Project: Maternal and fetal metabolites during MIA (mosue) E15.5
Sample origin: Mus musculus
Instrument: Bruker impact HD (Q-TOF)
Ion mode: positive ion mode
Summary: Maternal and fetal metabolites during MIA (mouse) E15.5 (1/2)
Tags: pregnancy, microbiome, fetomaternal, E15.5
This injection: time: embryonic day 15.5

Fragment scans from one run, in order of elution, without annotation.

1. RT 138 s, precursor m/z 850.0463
675.973;7.53
807.999;100.00
809.002;11.12
850.044;41.33

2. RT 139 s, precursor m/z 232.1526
85.029;19.62
130.961;16.14
148.973;8.23
149.964;9.18
168.984;11.08
173.082;11.71
190.982;8.23
212.999;8.54
213.949;8.23
232.156;100.00

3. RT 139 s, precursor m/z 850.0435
155.982;8.09
543.955;10.89
563.985;7.76
675.980;11.72
693.989;7.43
807.903;7.26
808.001;100.00
809.000;20.63
810.015;8.58
850.055;53.61

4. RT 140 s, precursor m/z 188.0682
118.062;19.01
128.064;16.75
139.995;13.12
143.020;13.57
144.074;16.75
146.059;43.43
159.968;13.57
165.001;15.38
183.013;13.57
188.070;100.00

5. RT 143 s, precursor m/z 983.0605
319.929;6.54
565.955;7.48
678.962;6.54
789.996;11.45
805.894;7.71
826.370;7.48
921.912;10.28
922.011;100.00
923.011;43.46
924.007;7.48

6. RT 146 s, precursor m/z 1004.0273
336.797;7.12
503.586;6.62
540.513;7.12
573.728;6.87
829.274;7.64
943.847;16.28
943.993;100.00
944.976;9.67
945.056;12.47
945.999;9.42

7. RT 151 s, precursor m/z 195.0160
98.973;29.10
132.955;30.01
135.042;51.84
142.952;61.82
150.975;33.66
153.977;49.10
155.971;61.82
171.976;30.01
173.984;100.00
177.008;90.02

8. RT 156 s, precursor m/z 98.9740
81.956;1.73
98.974;100.00

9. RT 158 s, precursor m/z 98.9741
89.992;0.95
91.050;3.12
98.974;100.00

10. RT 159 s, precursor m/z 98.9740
98.059;3.42
98.974;100.00
99.042;3.20
99.055;3.20

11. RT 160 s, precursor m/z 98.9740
97.968;4.50
98.974;100.00

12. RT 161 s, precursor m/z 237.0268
98.976;47.29
131.002;9.03
158.996;21.30
164.975;9.03
165.020;8.30
174.981;12.27
177.007;100.00
195.016;40.43
218.970;8.30
237.028;19.86

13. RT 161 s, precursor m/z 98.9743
97.968;2.02
98.070;1.93
98.974;100.00
99.355;2.84

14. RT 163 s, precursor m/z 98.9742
98.052;2.11
98.974;100.00

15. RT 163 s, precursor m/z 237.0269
98.975;51.22
116.985;26.22
131.002;10.06
133.959;11.58
141.001;10.06
158.993;13.42
176.975;17.69
177.007;47.27
195.016;100.00
231.924;16.47

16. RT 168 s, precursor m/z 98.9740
98.974;100.00

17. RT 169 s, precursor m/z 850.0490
543.962;5.39
563.971;4.36
637.765;4.36
655.980;4.70
675.976;4.01
808.001;100.00
809.008;29.25

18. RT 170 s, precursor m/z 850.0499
543.961;5.58
563.963;9.04
655.975;6.48
695.989;4.69
807.915;5.36
807.998;100.00
809.008;11.94
850.049;28.69

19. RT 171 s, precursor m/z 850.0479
289.959;5.35
319.935;8.20
388.070;5.35
431.952;8.20
675.987;12.21
698.250;5.52
724.858;7.53
808.002;100.00
808.994;16.72
850.041;51.17

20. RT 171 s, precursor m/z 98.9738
97.968;2.57
98.946;3.08
98.974;100.00
99.048;3.29

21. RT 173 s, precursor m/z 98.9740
98.974;100.00
99.045;2.29

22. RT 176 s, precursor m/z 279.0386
98.973;32.91
149.026;23.73
153.014;10.44
158.997;30.05
177.006;100.00
195.015;35.13
237.027;18.36
242.111;9.81
263.076;10.13
277.160;10.13

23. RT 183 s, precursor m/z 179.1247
98.973;13.34
99.977;23.34
105.034;17.34
116.962;21.34
119.047;100.00
125.958;15.34
135.017;22.00
154.949;12.00
158.007;38.01
179.124;63.99

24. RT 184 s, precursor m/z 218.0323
98.974;100.00
116.985;34.52
132.959;32.99
134.994;25.89
140.001;31.97
158.998;78.64
174.990;32.99
177.002;46.17
195.015;62.42
196.130;16.24

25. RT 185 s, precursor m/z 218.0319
98.973;59.09
110.974;10.52
116.985;23.07
126.966;12.14
141.001;10.93
153.007;11.74
158.011;15.79
158.996;70.02
177.009;100.00
195.018;52.21

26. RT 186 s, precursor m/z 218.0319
98.973;100.00
116.984;15.49
139.007;11.11
150.967;11.79
156.975;29.30
158.995;48.49
176.969;14.14
177.005;73.39
191.063;12.46
195.013;76.76

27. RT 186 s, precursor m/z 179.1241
118.980;17.61
119.049;100.00
120.051;13.47
126.979;16.57
133.097;12.95
139.086;13.47
143.974;13.47
160.104;23.84
163.017;16.57
179.128;56.47

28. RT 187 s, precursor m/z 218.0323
98.973;46.44
116.981;22.85
158.012;16.48
158.997;67.43
167.980;19.10
175.941;13.85
177.005;100.00
194.984;13.85
195.014;46.83
199.997;12.73

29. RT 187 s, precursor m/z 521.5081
230.087;14.90
278.245;17.79
350.875;15.87
386.473;16.35
392.474;15.87
402.750;13.94
498.492;100.00
498.992;25.49
499.499;13.94
507.499;24.52

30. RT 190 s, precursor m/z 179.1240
91.050;11.56
95.971;11.56
98.976;29.16
119.016;12.56
119.047;100.00
120.050;15.07
156.062;14.58
174.942;13.57
176.062;10.05
179.122;70.86

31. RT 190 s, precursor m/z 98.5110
77.999;38.94
81.957;18.32
87.003;100.00
88.003;25.95
96.007;37.42

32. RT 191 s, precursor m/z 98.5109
87.003;100.00
90.947;50.00
96.998;54.01

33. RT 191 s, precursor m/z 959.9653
427.917;14.64
448.502;17.57
516.318;15.12
615.454;15.12
666.053;19.02
765.336;16.59
941.249;19.02
949.957;14.64
958.003;64.89
959.958;100.00

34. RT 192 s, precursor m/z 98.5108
74.937;16.89
77.999;49.33
80.991;22.96
86.009;18.91
87.003;100.00
87.089;8.11
96.008;65.55

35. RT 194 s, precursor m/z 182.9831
97.967;16.27
131.023;12.92
140.973;22.49
141.957;100.00
158.977;45.46
159.969;60.30
160.971;15.78
171.095;14.83
176.977;11.96
179.006;17.70

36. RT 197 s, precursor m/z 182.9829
84.078;27.00
97.967;39.82
98.973;13.72
113.962;28.32
140.962;20.80
141.956;74.76
156.974;18.14
157.977;14.60
158.977;21.24
159.970;100.00

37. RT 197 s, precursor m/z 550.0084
115.964;22.30
116.961;15.00
133.968;17.31
470.981;24.61
526.498;22.69
526.997;100.00
527.496;25.39
527.987;18.08
531.515;35.77
540.516;25.39

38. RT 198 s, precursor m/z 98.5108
77.997;100.00
87.004;90.76
96.019;55.39

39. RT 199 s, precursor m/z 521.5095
224.107;10.00
343.944;10.00
354.174;11.43
358.417;10.00
395.474;21.72
489.487;25.71
498.494;100.00
498.993;20.57
507.503;91.16
510.002;12.29

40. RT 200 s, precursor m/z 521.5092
228.034;13.85
395.479;13.85
404.487;23.80
425.388;13.85
445.467;18.62
498.313;17.32
498.494;83.11
498.994;22.95
507.498;100.00
507.998;14.28

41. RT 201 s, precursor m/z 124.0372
78.028;4.21
90.948;2.50
102.954;3.29
113.959;2.24
114.967;3.81
121.024;6.98
124.038;100.00

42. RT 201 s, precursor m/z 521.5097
131.030;13.11
310.975;15.16
395.486;29.91
432.940;13.94
488.543;13.94
489.483;14.34
498.495;100.00
498.759;16.39
498.982;13.53
507.496;65.19

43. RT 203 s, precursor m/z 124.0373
89.938;2.49
92.025;3.39
101.006;2.26
113.963;23.30
114.950;2.15
118.980;2.26
124.038;100.00

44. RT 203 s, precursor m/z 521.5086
93.010;17.68
395.481;16.16
438.925;18.69
446.516;21.72
451.492;21.22
465.040;20.70
498.496;100.00
507.495;38.89
509.998;23.74
518.266;16.16

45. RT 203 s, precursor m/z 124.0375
79.021;4.31
84.960;2.22
90.948;2.36
113.962;9.86
115.950;3.89
124.038;100.00

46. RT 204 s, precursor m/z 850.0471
319.926;7.04
339.947;5.96
348.971;6.32
448.859;5.96
563.965;10.29
574.672;6.50
675.976;21.66
807.999;100.00
809.006;34.47
850.042;50.54

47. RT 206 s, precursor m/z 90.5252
77.998;6.41
79.995;8.75
87.004;100.00
88.003;21.86
88.021;16.04

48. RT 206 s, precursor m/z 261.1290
98.975;9.74
116.984;17.26
140.001;17.70
158.012;9.07
159.004;11.06
177.003;16.37
195.018;22.57
203.066;9.74
237.024;9.29
261.127;100.00

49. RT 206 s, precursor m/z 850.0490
245.938;5.84
247.918;4.94
319.935;5.09
655.983;8.23
675.984;17.07
676.983;8.23
741.001;4.94
807.998;100.00
808.992;11.83
850.050;42.68

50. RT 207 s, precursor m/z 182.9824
97.970;31.01
113.962;22.00
131.972;21.50
140.963;25.49
141.957;100.00
157.981;20.00
158.975;50.00
159.967;45.51
166.130;16.00
177.979;32.50

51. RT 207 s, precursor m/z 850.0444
175.987;6.60
328.969;6.09
416.049;5.58
431.946;9.14
655.965;5.25
675.989;14.72
676.979;6.60
698.425;5.41
807.997;100.00
808.999;17.76

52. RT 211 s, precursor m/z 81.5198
75.011;19.69
79.016;100.00

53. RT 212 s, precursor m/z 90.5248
77.999;23.73
79.030;4.80
82.999;9.89
87.003;100.00
88.022;37.01

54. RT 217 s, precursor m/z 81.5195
76.513;8.97
79.016;100.00

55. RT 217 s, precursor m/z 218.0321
78.998;45.24
98.971;41.67
123.079;34.53
134.993;55.98
149.008;33.35
158.971;38.10
158.992;65.50
172.021;35.72
177.007;100.00
189.009;66.69

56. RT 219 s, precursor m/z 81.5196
78.995;36.79
79.016;100.00

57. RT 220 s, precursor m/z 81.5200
76.515;52.69
79.018;100.00
79.520;18.66

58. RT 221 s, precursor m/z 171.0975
83.006;15.06
84.957;11.30
112.025;17.15
125.034;13.39
129.988;10.88
131.927;16.32
148.965;10.04
154.965;13.39
155.099;11.30
171.098;100.00

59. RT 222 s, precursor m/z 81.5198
75.007;10.79
76.515;35.25
79.017;100.00

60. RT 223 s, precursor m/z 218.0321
98.976;100.00
116.986;45.21
135.002;65.77
138.995;64.40
139.998;43.84
147.988;41.10
152.942;45.21
175.936;41.10
177.005;83.57
181.056;47.95

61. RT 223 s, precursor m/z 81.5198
78.964;33.69
79.002;33.69
79.018;100.00

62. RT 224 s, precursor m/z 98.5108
77.999;26.24
87.004;100.00
89.959;12.87
96.006;5.94

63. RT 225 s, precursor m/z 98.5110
77.000;42.11
77.996;28.30
87.001;100.00
95.011;17.76
96.006;30.93

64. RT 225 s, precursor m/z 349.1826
143.115;9.95
201.090;7.26
203.092;6.45
221.008;9.41
224.059;10.22
231.051;6.18
284.885;6.99
329.136;7.53
340.029;7.53
349.181;100.00

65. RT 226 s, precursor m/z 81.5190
76.515;11.81
78.510;10.63
79.018;100.00

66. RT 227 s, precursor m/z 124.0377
99.948;6.15
100.028;3.27
113.961;21.03
124.038;100.00

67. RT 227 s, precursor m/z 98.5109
79.018;30.76
86.008;33.65
86.025;10.58
87.002;100.00
90.003;35.57
90.945;26.92
96.010;85.61
96.030;19.24

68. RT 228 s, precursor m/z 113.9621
90.945;16.96
100.028;13.07
100.941;25.10
113.961;100.00

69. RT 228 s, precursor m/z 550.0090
115.960;29.61
152.067;13.59
519.488;25.00
525.992;16.58
526.515;22.83
526.992;100.00
527.490;21.47
528.002;23.65
529.499;17.93
536.990;13.32

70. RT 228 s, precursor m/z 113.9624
90.011;18.73
90.947;34.08
101.020;11.99
102.023;11.24
113.962;100.00

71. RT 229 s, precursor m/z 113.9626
83.059;6.63
89.955;5.25
90.946;20.17
100.005;8.84
100.941;6.08
113.962;100.00

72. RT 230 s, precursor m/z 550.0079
115.958;30.18
374.163;13.32
395.475;19.53
486.763;14.20
526.505;21.01
526.992;100.00
527.496;48.83
528.001;12.72
531.499;25.73
538.516;12.72

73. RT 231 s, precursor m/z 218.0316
98.974;91.42
134.995;44.30
146.037;68.57
157.973;80.03
158.995;42.86
160.077;40.01
176.984;98.62
177.006;82.84
191.997;47.15
195.011;100.00

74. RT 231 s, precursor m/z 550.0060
115.959;17.20
248.915;10.22
320.933;9.95
345.370;10.75
518.696;9.95
519.505;14.25
526.269;9.95
526.993;100.00
527.503;14.25
531.502;9.95

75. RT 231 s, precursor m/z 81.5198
76.511;14.21
79.017;100.00
79.046;6.09

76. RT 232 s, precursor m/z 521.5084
321.870;7.80
360.136;8.03
386.477;7.80
395.487;9.63
423.460;9.41
498.490;100.00
498.987;14.45
507.494;75.93
507.993;17.90
509.999;12.16

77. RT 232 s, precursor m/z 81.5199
76.513;25.00
79.017;100.00
80.020;32.25

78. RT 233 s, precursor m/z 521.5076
115.013;12.36
395.459;14.23
442.486;18.73
448.080;12.36
456.006;13.11
480.831;12.73
489.495;22.47
498.492;100.00
499.000;17.98
507.495;74.51

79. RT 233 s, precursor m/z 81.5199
76.513;48.12
79.017;100.00

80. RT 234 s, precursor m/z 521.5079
395.478;49.02
424.485;11.94
453.948;13.22
489.489;22.25
498.495;88.09
498.715;12.90
498.983;35.16
507.497;100.00
509.999;28.71
518.282;12.26

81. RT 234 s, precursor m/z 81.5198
76.513;8.89
78.892;12.22
79.019;100.00

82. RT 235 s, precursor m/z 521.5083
161.022;7.88
168.976;12.07
201.032;9.36
383.181;7.88
392.984;8.37
498.491;100.00
507.500;50.73
509.007;8.62
510.010;8.13
519.020;16.26

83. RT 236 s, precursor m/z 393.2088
82.064;11.00
149.023;18.21
150.022;11.00
158.093;15.12
286.106;12.03
316.947;12.72
351.031;14.09
386.143;14.78
388.172;12.37
393.208;100.00

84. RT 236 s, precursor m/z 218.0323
133.969;28.05
139.999;52.41
156.980;32.92
157.023;34.13
158.995;100.00
166.076;28.05
172.073;50.00
177.006;30.48
177.032;34.13
182.102;28.05

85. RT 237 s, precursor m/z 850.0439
182.061;6.11
545.783;5.77
563.965;6.11
564.955;5.43
675.986;15.95
676.982;5.77
706.918;5.26
808.003;100.00
808.994;32.76
850.050;44.31

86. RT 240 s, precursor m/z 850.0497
379.781;6.77
629.868;7.32
655.967;10.80
675.988;16.66
696.359;8.97
750.597;8.42
807.929;15.56
808.003;100.00
809.006;13.55
850.045;59.91

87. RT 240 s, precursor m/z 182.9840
95.083;17.70
97.969;69.38
115.979;13.39
119.960;15.31
140.962;31.57
143.036;15.78
148.003;15.31
151.064;13.39
158.973;27.27
159.968;100.00

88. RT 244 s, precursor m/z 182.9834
97.965;19.42
98.970;29.35
141.957;100.00
142.960;13.22
151.061;16.94
158.975;29.35
159.968;37.60
160.985;14.88
172.058;16.94
180.107;14.05

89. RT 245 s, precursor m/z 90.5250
77.998;28.81
79.017;17.07
82.995;7.46
85.020;8.26
87.002;100.00
88.022;42.94
89.011;11.47

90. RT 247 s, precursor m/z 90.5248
77.998;5.43
87.002;100.00
88.005;6.00
88.022;8.00

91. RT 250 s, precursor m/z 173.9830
99.979;52.95
131.906;54.91
131.932;52.95
132.966;41.16
143.962;49.02
149.943;47.05
150.966;90.18
155.968;100.00
156.110;43.13
173.980;98.04

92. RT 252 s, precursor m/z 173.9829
131.931;71.43
132.957;94.08
133.924;46.43
149.905;39.29
149.938;100.00
155.944;33.34
155.969;65.51
168.972;41.68
169.948;33.34
173.984;50.00

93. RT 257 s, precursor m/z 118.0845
98.973;18.65
102.052;6.15
103.955;4.42
104.043;5.77
108.915;4.23
115.054;8.27
118.084;100.00

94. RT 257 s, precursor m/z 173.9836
97.040;34.07
130.025;38.47
131.933;47.25
132.003;100.00
133.927;52.75
142.949;38.47
149.937;43.97
149.962;48.34
156.061;34.07
173.987;60.44

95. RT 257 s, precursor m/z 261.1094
98.976;49.05
134.015;34.90
158.994;100.00
177.008;90.56
195.013;72.67
201.012;33.03
216.974;32.08
219.098;32.08
219.965;28.31
225.091;38.69

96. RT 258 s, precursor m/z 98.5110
77.996;21.05
87.003;100.00
96.005;48.13
97.008;16.55

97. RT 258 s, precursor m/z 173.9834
125.966;62.00
131.951;26.58
132.001;30.37
149.960;54.42
150.017;75.92
155.063;31.63
155.972;83.54
162.065;30.37
165.965;35.42
173.982;100.00

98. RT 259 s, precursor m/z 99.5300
77.998;58.05
82.996;33.03
87.003;100.00
87.078;11.61
96.009;30.35
97.010;32.16
98.017;20.54

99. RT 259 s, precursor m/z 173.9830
120.014;49.25
125.056;31.34
125.963;38.81
129.069;49.25
131.931;100.00
139.052;53.73
149.940;89.55
151.939;46.27
155.974;34.33
156.975;56.72

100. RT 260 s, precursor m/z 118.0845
105.519;6.49
118.084;100.00
